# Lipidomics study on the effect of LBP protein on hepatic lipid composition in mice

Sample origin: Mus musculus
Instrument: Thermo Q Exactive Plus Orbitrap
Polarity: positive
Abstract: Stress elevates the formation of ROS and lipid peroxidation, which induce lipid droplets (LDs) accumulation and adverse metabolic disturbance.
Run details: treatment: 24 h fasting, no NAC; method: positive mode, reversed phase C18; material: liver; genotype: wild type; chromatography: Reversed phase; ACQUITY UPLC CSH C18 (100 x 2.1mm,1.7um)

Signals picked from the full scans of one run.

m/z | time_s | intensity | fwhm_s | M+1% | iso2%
747.6376 | 641 | 5.8e5 | 4 | - | -
716.5934 | 641 | 5.4e5 | 4 | - | -
864.6435 | 642 | 9.9e6 | 11 | 56 | 15
642.5817 | 642 | 7.5e6 | 6 | 44 | 11
804.5501 | 642 | 2.4e6 | 9 | - | -
1534.1203 | 642 | 2.2e6 | 5 | 95 | -
624.5720 | 642 | 2.1e6 | 6 | 56 | -
902.8134 | 642 | 1.7e6 | 38 | - | -
641.5475 | 642 | 9.1e5 | 5 | - | -
1552.1312 | 642 | 7.5e5 | 11 | 67 | -
1537.1243 | 642 | 5.7e5 | 6 | - | -
664.5629 | 643 | 2.2e6 | 4 | 43 | -
301.2155 | 643 | 1.9e6 | 6 | - | -
794.6027 | 643 | 8.2e5 | 8 | - | -
914.6619 | 643 | 7.0e5 | 6 | - | -
574.4838 | 643 | 7.0e5 | 7 | - | -
599.5026 | 646 | 5.9e6 | 23 | - | -
648.5561 | 646 | 5.1e6 | 7 | 43 | -
1161.7336 | 646 | 1.3e6 | 21 | 62 | -
1514.1493 | 646 | 1.2e6 | 5 | - | -
714.6030 | 647 | 1.2e7 | 6 | 63 | 11
707.5014 | 647 | 7.5e6 | 6 | 43 | -
1524.1913 | 647 | 2.8e6 | 4 | 87 | -
1178.7601 | 647 | 1.9e6 | 23 | 74 | -
763.5209 | 647 | 1.8e6 | 4 | - | -
800.5550 | 647 | 1.5e6 | 7 | - | -
1487.9274 | 647 | 1.3e6 | 4 | 107 | -
804.5886 | 647 | 6.8e5 | 10 | - | -
337.2728 | 648 | 1.1e7 | 8 | 24 | -
807.6340 | 648 | 5.2e6 | 5 | 49 | -
655.4695 | 648 | 5.0e6 | 8 | 32 | -
1470.8989 | 648 | 4.7e6 | 4 | 76 | 26
389.3041 | 648 | 3.8e6 | 5 | - | -
651.5341 | 648 | 2.0e6 | 12 | 43 | -
945.7061 | 648 | 1.7e6 | 4 | - | -
704.5579 | 648 | 1.6e6 | 9 | - | -
850.6282 | 648 | 1.5e6 | 5 | - | -
764.5224 | 649 | 8.5e6 | 10 | 46 | -
918.6857 | 649 | 3.5e6 | 5 | 70 | -
756.5517 | 649 | 2.4e6 | 12 | - | -
287.2362 | 649 | 2.2e6 | 9 | - | -
904.5891 | 649 | 1.6e6 | 11 | - | -
741.5256 | 649 | 1.4e6 | 4 | - | -
496.3394 | 649 | 1.3e6 | 22 | - | -
269.2105 | 649 | 7.7e5 | 17 | - | -
781.6203 | 650 | 8.6e6 | 5 | 39 | -
361.2729 | 650 | 4.7e6 | 8 | 30 | -
1550.2044 | 650 | 2.7e6 | 8 | 102 | -
269.2258 | 650 | 1.4e6 | 6 | - | -
690.5877 | 650 | 1.3e6 | 12 | - | -
584.5236 | 651 | 9.5e6 | 6 | 34 | -
681.4849 | 651 | 7.0e6 | 6 | 35 | -
826.6303 | 651 | 4.5e6 | 6 | 53 | -
589.4800 | 651 | 3.7e6 | 5 | 30 | -
625.5173 | 651 | 3.7e6 | 6 | 51 | -
387.2882 | 651 | 3.4e6 | 11 | 27 | -
1547.2463 | 651 | 2.2e6 | 5 | 73 | -
1454.1232 | 651 | 1.4e6 | 9 | - | -
742.6117 | 651 | 1.4e6 | 10 | - | -
846.6676 | 651 | 9.5e5 | 7 | - | -
673.5572 | 651 | 7.5e5 | 5 | - | -
600.5067 | 652 | 2.4e6 | 21 | - | -
826.5690 | 652 | 2.3e6 | 11 | 53 | -
549.4864 | 652 | 1.1e6 | 16 | - | -
1308.0281 | 652 | 7.4e5 | 9 | - | -
1576.2220 | 653 | 1.3e7 | 6 | 101 | 49
1188.7508 | 653 | 6.3e6 | 22 | - | -
1556.1605 | 653 | 1.3e6 | 9 | - | -
864.6449 | 654 | 1.2e7 | 7 | 58 | 13
728.5574 | 654 | 1.0e7 | 6 | 49 | 16
780.5906 | 654 | 3.6e6 | 7 | 33 | -
1584.1932 | 655 | 4.2e6 | 5 | 94 | 51
970.7161 | 655 | 2.8e6 | 5 | 61 | -
818.5643 | 655 | 2.5e6 | 6 | 39 | -
766.5737 | 655 | 2.0e6 | 5 | 71 | -
655.5665 | 655 | 1.9e6 | 4 | - | -
822.6333 | 655 | 1.5e6 | 8 | - | -
708.5047 | 655 | 1.3e6 | 6 | - | -
860.6124 | 655 | 1.2e6 | 8 | - | -
737.5871 | 655 | 8.3e5 | 13 | - | -
820.5821 | 656 | 1.2e7 | 5 | 53 | -
1187.7487 | 656 | 8.5e6 | 22 | - | -
692.5299 | 656 | 5.7e6 | 7 | - | -
202.9132 | 656 | 5.2e6 | 7 | 19 | -
202.9193 | 656 | 4.0e6 | 6 | - | -
311.2570 | 656 | 2.9e6 | 10 | - | -
203.1641 | 656 | 2.7e6 | 7 | - | -
1599.2773 | 656 | 2.5e6 | 6 | 103 | -
1189.7542 | 656 | 2.4e6 | 25 | 36 | -
203.1700 | 656 | 2.2e6 | 5 | - | -
523.5997 | 656 | 2.1e6 | 6 | - | -
1607.2465 | 656 | 2.1e6 | 4 | - | -
734.6038 | 656 | 1.6e6 | 6 | - | -
695.5603 | 656 | 1.4e6 | 5 | - | -
522.5962 | 657 | 3.6e6 | 6 | - | -
756.5514 | 658 | 8.4e5 | 8 | - | -
844.6424 | 659 | 4.5e6 | 9 | 72 | -
812.6114 | 659 | 3.5e6 | 13 | 58 | -
807.6351 | 659 | 2.5e6 | 7 | - | -
1169.7395 | 659 | 1.7e6 | 14 | - | -
798.6343 | 659 | 1.7e6 | 6 | 42 | -
1230.7883 | 659 | 1.3e6 | 11 | - | -
837.6166 | 660 | 2.5e6 | 8 | - | -
438.4656 | 660 | 1.3e6 | 6 | - | -
1209.7297 | 660 | 1.1e6 | 26 | - | -
203.6597 | 660 | 6.1e5 | 5 | - | -
672.5563 | 662 | 7.1e6 | 6 | 48 | 22
822.5966 | 662 | 2.8e6 | 12 | 60 | -
890.6598 | 662 | 1.9e6 | 8 | - | -
269.2102 | 662 | 8.1e5 | 8 | - | -
285.2206 | 663 | 5.1e6 | 6 | - | -
610.8192 | 663 | 2.5e6 | 4 | - | -
538.5200 | 663 | 2.4e6 | 9 | - | -
263.2364 | 664 | 6.2e6 | 10 | 24 | -
875.7854 | 664 | 2.5e6 | 7 | - | -
898.7822 | 664 | 2.4e6 | 24 | - | -
331.2833 | 664 | 1.2e6 | 5 | - | -
730.5729 | 665 | 6.9e6 | 6 | 45 | -
1181.0367 | 665 | 3.1e6 | 4 | - | -
245.2258 | 665 | 2.5e6 | 12 | - | -
530.5279 | 665 | 2.5e6 | 4 | - | -
264.2679 | 665 | 2.4e6 | 5 | - | -
824.6520 | 665 | 2.0e6 | 6 | - | -
282.2784 | 665 | 1.4e6 | 4 | - | -
846.6361 | 666 | 8.1e6 | 5 | 51 | -
1234.0161 | 666 | 6.1e6 | 5 | 89 | 54
778.5713 | 666 | 5.9e6 | 6 | 47 | -
841.6473 | 666 | 3.4e6 | 7 | - | -
698.5702 | 666 | 1.9e6 | 7 | 59 | -
720.5539 | 667 | 1.3e7 | 6 | 44 | -
636.2650 | 668 | 4.4e6 | 6 | 45 | -
265.2520 | 668 | 2.0e6 | 10 | - | -
636.8640 | 669 | 2.1e6 | 7 | - | -
282.9138 | 669 | 2.0e6 | 6 | - | -
1260.0316 | 669 | 1.3e7 | 8 | 75 | 42
665.5909 | 669 | 7.1e6 | 16 | 25 | -
680.4786 | 669 | 2.3e6 | 21 | - | -
301.2280 | 671 | 3.4e6 | 28 | - | -
754.5740 | 672 | 3.6e6 | 12 | 53 | -
605.5506 | 673 | 2.5e6 | 5 | 39 | -
782.6487 | 673 | 2.0e6 | 4 | - | -
685.5583 | 673 | 1.5e6 | 19 | - | -
632.4735 | 673 | 1.3e6 | 6 | - | -
1230.7883 | 673 | 1.2e6 | 19 | 70 | -
1209.7299 | 673 | 9.6e5 | 8 | - | -
592.5660 | 674 | 1.4e7 | 5 | 49 | 11
756.6333 | 674 | 1.0e7 | 5 | 46 | 14
574.5544 | 674 | 7.7e6 | 5 | 35 | 9
822.5998 | 674 | 7.0e6 | 5 | 72 | 18
665.5092 | 674 | 4.2e6 | 6 | 48 | -
717.5414 | 674 | 3.9e6 | 6 | 60 | -
787.6665 | 674 | 3.7e6 | 5 | 35 | -
778.6150 | 674 | 3.2e6 | 6 | 64 | -
648.5538 | 674 | 2.8e6 | 5 | - | -
614.5475 | 674 | 2.7e6 | 6 | 38 | -
874.6663 | 674 | 1.8e6 | 7 | 65 | -
681.4845 | 674 | 1.6e6 | 11 | - | -
695.5614 | 674 | 1.3e6 | 4 | - | -
836.5428 | 674 | 1.2e6 | 41 | - | -
766.5347 | 674 | 9.5e5 | 31 | - | -
1213.7617 | 674 | 9.0e5 | 26 | - | -
752.5582 | 674 | 7.6e5 | 11 | - | -
600.5715 | 675 | 5.5e6 | 6 | 42 | -
780.5886 | 675 | 3.5e6 | 8 | 68 | -
674.5709 | 675 | 2.0e6 | 10 | - | -
766.5740 | 675 | 1.8e6 | 5 | 54 | -
641.5630 | 675 | 1.6e6 | 5 | - | -
813.6153 | 675 | 9.9e5 | 25 | - | -
655.5678 | 675 | 7.6e5 | 4 | - | -
651.5355 | 675 | 7.2e5 | 8 | - | -
761.6511 | 676 | 6.0e6 | 8 | 47 | 12
670.5473 | 676 | 1.3e6 | 6 | - | -
819.5688 | 676 | 9.3e5 | 4 | - | -
709.5003 | 676 | 7.9e5 | 8 | - | -
387.2882 | 676 | 7.5e5 | 7 | - | -
848.6517 | 677 | 1.1e7 | 9 | 51 | 21
710.5931 | 677 | 2.9e6 | 6 | - | -
365.3041 | 677 | 2.6e6 | 4 | - | -
707.5007 | 677 | 2.4e6 | 8 | - | -
1286.0460 | 677 | 1.2e6 | 13 | - | -
765.5255 | 677 | 1.2e6 | 42 | - | -
391.2834 | 677 | 6.8e5 | 12 | - | -
714.5989 | 678 | 5.7e6 | 10 | 52 | 18
824.6518 | 678 | 3.4e6 | 7 | 47 | -
666.6393 | 678 | 7.3e5 | 8 | - | -
772.5841 | 679 | 1.4e7 | 6 | 51 | 14
1484.9177 | 679 | 9.7e6 | 7 | 86 | 37
1501.9442 | 679 | 3.1e6 | 7 | 91 | 40
676.5288 | 679 | 2.6e6 | 6 | 53 | -
1506.8985 | 679 | 2.3e6 | 6 | 59 | 35
794.5660 | 679 | 1.3e6 | 13 | 52 | -
1146.7744 | 679 | 1.0e6 | 6 | 52 | -
660.5075 | 679 | 1.0e6 | 7 | - | -
831.6932 | 681 | 1.0e7 | 6 | 48 | 12
808.6643 | 681 | 6.9e6 | 6 | 60 | 13
776.6150 | 681 | 5.4e6 | 6 | 46 | -
738.6010 | 681 | 3.2e6 | 6 | 56 | -
830.6466 | 681 | 1.8e6 | 6 | 51 | 19
639.4961 | 681 | 1.4e6 | 27 | - | -
746.6050 | 681 | 1.4e6 | 6 | 41 | -
990.7458 | 681 | 1.4e6 | 4 | 53 | -
818.6413 | 681 | 1.4e6 | 8 | - | -
832.5807 | 681 | 1.2e6 | 29 | 61 | -
848.6113 | 681 | 6.1e5 | 9 | - | -
828.5496 | 681 | 5.8e5 | 36 | 42 | -
805.5532 | 681 | 5.4e5 | 4 | - | -
756.5892 | 681 | 5.3e5 | 9 | 62 | -
813.6825 | 682 | 8.2e6 | 6 | 44 | 11
821.6493 | 682 | 6.6e6 | 7 | 55 | -
626.5876 | 682 | 5.0e6 | 7 | 45 | 19
666.5784 | 682 | 4.4e6 | 6 | 47 | -
736.6081 | 682 | 1.4e6 | 6 | - | -
900.6828 | 682 | 1.4e6 | 7 | 46 | -
864.6455 | 682 | 8.5e5 | 7 | 49 | -
790.5334 | 682 | 6.8e5 | 36 | 58 | -
764.6386 | 682 | 6.5e5 | 6 | - | -
731.7018 | 682 | 6.2e5 | 3 | - | -
200.1646 | 682 | 5.6e5 | 6 | - | -
745.7179 | 682 | 5.4e5 | 6 | 76 | -
902.8144 | 683 | 2.8e6 | 35 | 59 | -
898.7830 | 683 | 2.0e6 | 31 | 70 | -
901.8022 | 683 | 1.9e6 | 34 | - | -
878.8141 | 683 | 1.5e6 | 32 | - | -
873.7722 | 683 | 1.4e6 | 13 | - | -
848.7677 | 683 | 1.3e6 | 10 | 49 | -
926.8141 | 683 | 1.2e6 | 24 | 64 | -
896.7677 | 683 | 1.0e6 | 11 | 60 | -
924.7990 | 683 | 1.0e6 | 34 | 56 | -
1287.0487 | 683 | 1.0e6 | 13 | 52 | -
930.8443 | 683 | 8.8e5 | 23 | 45 | -
932.7018 | 683 | 7.8e5 | 7 | 80 | -
922.7828 | 683 | 7.2e5 | 11 | 69 | -
929.8344 | 683 | 6.5e5 | 31 | - | -
870.7531 | 683 | 5.6e5 | 12 | - | -
835.6654 | 683 | 5.3e5 | 4 | - | -
690.6026 | 684 | 8.8e6 | 7 | 51 | 13
645.5446 | 684 | 7.3e6 | 7 | 47 | 12
648.5558 | 684 | 6.8e6 | 5 | 48 | 10
683.5010 | 684 | 6.6e6 | 8 | 51 | 15
363.2885 | 684 | 2.4e6 | 9 | 32 | -
653.5114 | 684 | 2.2e6 | 7 | 43 | -
1312.0601 | 684 | 8.0e5 | 7 | 74 | -
669.4838 | 684 | 5.4e5 | 6 | - | -
805.6775 | 685 | 6.3e6 | 7 | 49 | 14
795.6341 | 685 | 5.2e6 | 7 | 47 | 9
830.6045 | 685 | 3.3e6 | 7 | 63 | -
841.6495 | 685 | 3.0e6 | 9 | - | -
627.5346 | 685 | 2.8e6 | 16 | 50 | 11
674.5714 | 685 | 2.7e6 | 7 | 49 | 29
603.4958 | 685 | 2.7e6 | 7 | 42 | -
598.5408 | 685 | 2.5e6 | 6 | 42 | -
1281.8375 | 685 | 5.4e5 | 6 | 51 | -
802.6308 | 686 | 1.1e7 | 9 | 47 | 16
822.6349 | 686 | 6.9e6 | 6 | 58 | -
1265.8439 | 686 | 1.1e6 | 6 | 65 | -
679.5261 | 686 | 6.8e5 | 9 | 56 | -
1163.7477 | 686 | 5.9e5 | 27 | - | -
844.6170 | 686 | 5.4e5 | 5 | - | -
866.6618 | 688 | 9.2e6 | 6 | 54 | 17
644.5615 | 688 | 2.7e6 | 5 | - | -
826.5708 | 688 | 1.8e6 | 5 | 43 | -
649.5180 | 688 | 1.1e6 | 6 | 34 | -
1197.7945 | 688 | 9.8e5 | 5 | - | -
829.6817 | 688 | 8.1e5 | 8 | 41 | -
1175.8131 | 688 | 8.0e5 | 5 | 62 | -
888.6447 | 688 | 5.3e5 | 6 | 73 | -
802.5709 | 689 | 1.7e6 | 5 | 40 | -
670.5769 | 689 | 1.6e6 | 6 | 51 | 15
668.6545 | 689 | 1.0e6 | 5 | - | -
852.6448 | 689 | 9.3e5 | 6 | - | -
700.5877 | 689 | 8.6e5 | 5 | - | -
653.5505 | 689 | 6.7e5 | 5 | - | -
716.5815 | 689 | 5.7e5 | 5 | 47 | -
568.5652 | 690 | 1.1e7 | 5 | 42 | 9
825.6841 | 690 | 2.4e6 | 6 | 66 | -
590.5476 | 690 | 1.5e6 | 5 | - | -
770.6021 | 690 | 8.3e5 | 8 | 68 | -
764.6127 | 690 | 5.8e5 | 10 | - | -
1149.7977 | 693 | 8.5e5 | 6 | 65 | 35
803.6679 | 693 | 8.1e5 | 12 | 74 | -
640.4997 | 693 | 7.7e5 | 22 | - | -
850.6668 | 695 | 3.9e6 | 9 | 58 | 14
1134.7870 | 695 | 1.0e6 | 5 | 56 | -
1180.7740 | 695 | 1.0e6 | 27 | 57 | -
664.6233 | 695 | 8.3e5 | 5 | 55 | -
707.5005 | 696 | 1.1e7 | 6 | 48 | -
341.3042 | 696 | 7.4e6 | 6 | 24 | -
1206.7900 | 696 | 7.4e6 | 25 | 70 | 26
669.5444 | 696 | 5.5e6 | 6 | 44 | -
717.5425 | 696 | 5.1e6 | 7 | 53 | -
1189.7636 | 696 | 4.4e6 | 25 | 68 | 27
774.6338 | 696 | 4.3e6 | 9 | 55 | 20
740.6182 | 696 | 2.9e6 | 6 | 53 | -
385.2727 | 696 | 1.6e6 | 5 | - | -
764.5729 | 696 | 1.6e6 | 40 | 68 | -
733.5155 | 696 | 1.3e6 | 6 | 44 | 25
646.5483 | 696 | 1.2e6 | 10 | - | -
311.2360 | 696 | 8.3e5 | 5 | - | -
728.6182 | 696 | 7.3e5 | 6 | - | -
651.5347 | 696 | 7.3e5 | 6 | - | -
1215.7793 | 696 | 6.5e5 | 20 | - | -
367.3198 | 696 | 6.5e5 | 7 | - | -
844.6433 | 696 | 5.8e5 | 9 | 59 | -
1122.7733 | 696 | 5.7e5 | 7 | 62 | -
274.2733 | 698 | 1.8e6 | 52 | - | -
1232.8056 | 698 | 1.3e6 | 23 | 63 | 50
916.6776 | 698 | 1.1e6 | 6 | 55 | -
612.5923 | 698 | 6.4e5 | 5 | - | -
1171.7558 | 698 | 6.2e5 | 10 | - | -
629.5113 | 699 | 1.2e7 | 5 | 38 | 8
806.6047 | 699 | 7.8e6 | 7 | 59 | 15
782.6048 | 699 | 4.9e6 | 6 | 56 | -
606.5819 | 699 | 2.4e6 | 6 | 36 | -
645.4862 | 699 | 1.7e6 | 5 | 50 | -
327.2885 | 699 | 1.2e6 | 5 | - | -
589.5181 | 699 | 1.2e6 | 6 | 50 | -
846.6341 | 699 | 1.1e6 | 7 | 44 | -
1108.7720 | 699 | 8.4e5 | 5 | - | -
588.5711 | 699 | 8.2e5 | 5 | - | -
798.6348 | 699 | 7.8e5 | 6 | - | -
628.5643 | 699 | 5.3e5 | 10 | - | -
580.5654 | 700 | 1.2e7 | 6 | 40 | 8
622.6132 | 700 | 1.2e7 | 7 | 45 | 10
562.5548 | 700 | 5.5e6 | 6 | 43 | -
602.5485 | 700 | 2.6e6 | 6 | 40 | -
1211.7450 | 700 | 1.4e6 | 23 | 69 | -
928.8299 | 700 | 1.0e6 | 33 | - | -
620.5989 | 700 | 6.0e5 | 5 | - | -
709.5162 | 701 | 7.2e6 | 7 | 51 | 16
671.5607 | 701 | 6.6e6 | 6 | 48 | 10
786.2563 | 701 | 4.5e6 | 6 | 71 | 58
655.5272 | 701 | 4.0e6 | 9 | 45 | 12
785.2313 | 701 | 3.0e6 | 6 | - | -
876.6828 | 701 | 2.3e6 | 7 | 55 | 17
389.3043 | 701 | 1.8e6 | 6 | 33 | -
653.5513 | 701 | 1.3e6 | 7 | - | -
681.6869 | 701 | 8.2e5 | 6 | - | -
1364.0934 | 701 | 7.1e5 | 5 | 68 | -
799.2475 | 701 | 6.2e5 | 6 | - | -
800.2487 | 701 | 5.2e5 | 5 | 74 | -
1209.8008 | 701 | 5.2e5 | 21 | - | -
1216.7827 | 701 | 5.2e5 | 18 | - | -
890.6611 | 703 | 1.9e6 | 7 | 52 | -
671.5020 | 703 | 8.7e5 | 10 | 63 | -
678.6029 | 703 | 7.6e5 | 9 | 53 | -
854.6631 | 703 | 5.6e5 | 15 | - | -
269.2257 | 704 | 8.9e5 | 8 | - | -
738.6008 | 704 | 6.3e5 | 6 | - | -
798.5991 | 705 | 2.3e6 | 6 | 50 | 14
796.6650 | 705 | 9.9e5 | 5 | 49 | -
664.6237 | 705 | 8.8e5 | 6 | - | -
541.4606 | 705 | 6.8e5 | 6 | - | -
625.4437 | 706 | 1.0e7 | 6 | 41 | 10
1227.8966 | 706 | 4.1e6 | 5 | 75 | -
824.6141 | 706 | 3.9e6 | 6 | 57 | 19
704.5833 | 706 | 2.5e6 | 6 | 61 | 24
690.5658 | 706 | 2.4e6 | 6 | 49 | -
828.6902 | 706 | 2.2e6 | 6 | 55 | 15
1222.9412 | 706 | 2.0e6 | 5 | 75 | -
641.4176 | 706 | 1.8e6 | 6 | 46 | -
1295.9945 | 706 | 1.0e6 | 6 | 86 | -
676.5508 | 706 | 9.9e5 | 5 | - | -
828.6454 | 706 | 9.5e5 | 20 | 77 | -
1243.9638 | 706 | 7.5e5 | 5 | 63 | -
827.6703 | 706 | 7.1e5 | 8 | - | -
856.6786 | 706 | 6.1e5 | 9 | 59 | -
646.6130 | 706 | 5.2e5 | 6 | - | -
632.5975 | 708 | 6.4e6 | 6 | 44 | 13
730.5740 | 708 | 3.8e6 | 9 | 51 | -
654.5794 | 708 | 2.7e6 | 5 | 39 | -
614.5871 | 708 | 2.4e6 | 5 | 49 | -
802.5710 | 708 | 1.6e6 | 5 | 42 | -
904.8285 | 708 | 1.4e6 | 36 | 52 | -
1098.7721 | 708 | 8.3e5 | 6 | 71 | -
678.5660 | 708 | 7.4e5 | 8 | 43 | -
393.2263 | 708 | 7.3e5 | 5 | - | -
750.5576 | 708 | 6.5e5 | 34 | - | -
719.5579 | 709 | 5.0e6 | 10 | 46 | 17
742.6343 | 709 | 2.2e6 | 10 | 52 | -
770.6487 | 709 | 2.0e6 | 6 | 49 | -
606.5816 | 709 | 1.8e6 | 5 | - | -
735.5313 | 709 | 1.2e6 | 10 | 55 | -
591.4953 | 710 | 8.6e6 | 5 | 40 | -
800.6512 | 710 | 6.8e6 | 5 | 50 | -
838.6286 | 710 | 1.3e6 | 5 | - | -
1404.1693 | 711 | 2.3e6 | 5 | 103 | -
551.5026 | 711 | 1.8e6 | 9 | 46 | -
646.5775 | 711 | 1.7e6 | 8 | - | -
851.6373 | 713 | 5.5e6 | 6 | 51 | 22
203.6681 | 714 | 1.2e7 | 6 | - | -
203.6742 | 714 | 8.0e6 | 6 | - | -
586.5403 | 714 | 5.2e6 | 9 | 32 | -
813.2626 | 714 | 2.9e6 | 9 | 62 | -
946.7172 | 715 | 1.3e7 | 5 | 50 | 19
1600.3407 | 715 | 7.0e6 | 5 | 119 | 68
842.6625 | 715 | 3.1e6 | 12 | - | -
683.4999 | 717 | 3.1e6 | 7 | 59 | -
892.6771 | 717 | 2.0e6 | 7 | 81 | -
844.6656 | 717 | 9.4e5 | 7 | - | -
361.2726 | 718 | 5.9e6 | 7 | 20 | -
